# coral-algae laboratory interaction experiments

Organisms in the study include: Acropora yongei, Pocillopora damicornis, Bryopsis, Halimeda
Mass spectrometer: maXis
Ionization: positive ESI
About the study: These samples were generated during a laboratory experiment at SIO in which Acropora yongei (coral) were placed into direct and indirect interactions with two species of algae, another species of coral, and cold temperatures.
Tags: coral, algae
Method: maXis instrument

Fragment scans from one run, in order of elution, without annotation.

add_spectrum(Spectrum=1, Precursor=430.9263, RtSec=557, mz_values=[226.9505, 158.9637, 158.9967, 398.8452, 311.3022, 412.2980, 220.9413, 351.1367, 317.3154, 333.2131, 201.0234, 316.8552, 368.1782, 140.9696], intensity_values=[100, 92, 29, 28, 27, 25, 24, 23, 22, 22, 22, 21, 21, 21])

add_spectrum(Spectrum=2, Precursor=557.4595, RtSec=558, mz_values=[308.8993, 555.3722, 216.9287, 220.9383, 424.8462, 493.3322, 283.1050, 398.8571, 483.3808, 380.8726, 529.3929, 417.3150, 386.3108, 515.2483], intensity_values=[100, 71, 67, 57, 52, 51, 50, 50, 50, 49, 49, 48, 47, 47])

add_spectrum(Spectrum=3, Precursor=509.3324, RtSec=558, mz_values=[393.9736, 221.1371, 507.2884, 172.1193, 124.9410, 306.8432, 444.7875, 460.8041, 325.1594, 187.1439, 395.3007, 449.2096, 312.3213, 364.8147], intensity_values=[100, 95, 90, 88, 85, 83, 81, 81, 78, 76, 75, 75, 73, 71])

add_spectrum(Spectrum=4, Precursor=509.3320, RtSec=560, mz_values=[119.0796, 109.1028, 291.2485, 149.0348, 158.9643, 329.8613, 402.8621, 435.2986, 309.2049, 309.1559, 450.3302, 284.2942, 473.6828, 229.0680], intensity_values=[100, 98, 89, 82, 82, 82, 81, 81, 79, 75, 75, 74, 74, 72])

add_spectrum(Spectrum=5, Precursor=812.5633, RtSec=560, mz_values=[753.4558, 629.4760, 754.4536, 184.0736, 648.2084, 439.5191, 463.2990, 758.5023, 810.9827, 158.9668, 624.2355, 482.7696, 662.2313, 623.9177], intensity_values=[100, 32, 26, 24, 18, 16, 15, 15, 15, 14, 14, 14, 14, 13])

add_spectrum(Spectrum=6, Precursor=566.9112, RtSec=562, mz_values=[226.9495, 282.3091, 133.0965, 565.3435, 563.3975, 158.9626, 563.8648, 159.1169, 179.1017, 222.1839, 129.0495, 227.9429, 315.9140, 227.9691], intensity_values=[100, 40, 35, 35, 34, 31, 31, 30, 30, 30, 29, 29, 29, 28])

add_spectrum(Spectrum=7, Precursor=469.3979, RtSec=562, mz_values=[128.1445, 207.1408, 467.5334, 174.1160, 466.5472, 163.1142, 454.4986, 337.2038, 172.1199, 387.2917, 116.0479, 341.8583, 378.3216, 129.9932], intensity_values=[100, 80, 72, 71, 65, 59, 59, 58, 57, 57, 56, 52, 51, 49])

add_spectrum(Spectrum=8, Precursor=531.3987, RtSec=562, mz_values=[364.8205, 140.1420, 149.1024, 352.3582, 398.3561, 153.0661, 246.1127, 396.3312, 398.3629, 271.1440, 292.7630, 380.8084, 380.8510, 466.3153], intensity_values=[100, 73, 72, 72, 72, 69, 69, 67, 67, 66, 64, 64, 64, 61])

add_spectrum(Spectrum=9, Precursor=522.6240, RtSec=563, mz_values=[322.8693, 242.9325, 339.2023, 340.9402, 284.2969, 444.7899, 502.4483, 292.9026, 460.8297, 479.3977, 175.1407, 270.3198, 300.8741, 317.1026], intensity_values=[100, 64, 55, 55, 54, 51, 51, 50, 49, 49, 48, 48, 48, 48])

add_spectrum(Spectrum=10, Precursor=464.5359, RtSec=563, mz_values=[342.8518, 321.2085, 408.4633, 240.9255, 223.1126, 350.3507, 162.9392, 365.8126, 214.2574, 437.3243, 334.3315, 395.1844, 317.1775, 276.1233], intensity_values=[100, 88, 79, 74, 72, 71, 66, 66, 64, 62, 59, 59, 57, 55])

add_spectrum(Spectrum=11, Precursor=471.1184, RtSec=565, mz_values=[116.0538, 129.9998, 429.2541, 469.4269, 295.0843, 469.3673, 158.9664, 172.1119, 334.8514, 454.8039, 295.0160, 301.9025, 424.8661, 469.2351], intensity_values=[100, 51, 50, 40, 39, 39, 36, 36, 32, 32, 29, 29, 29, 29])

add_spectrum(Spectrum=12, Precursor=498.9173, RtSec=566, mz_values=[226.9559, 158.9619, 322.8567, 156.1366, 227.9555, 496.3063, 496.2640, 323.8723, 300.8992, 390.8430, 420.7986, 497.3403, 140.0762, 379.2506], intensity_values=[100, 77, 57, 35, 31, 31, 30, 28, 27, 27, 26, 26, 25, 25])
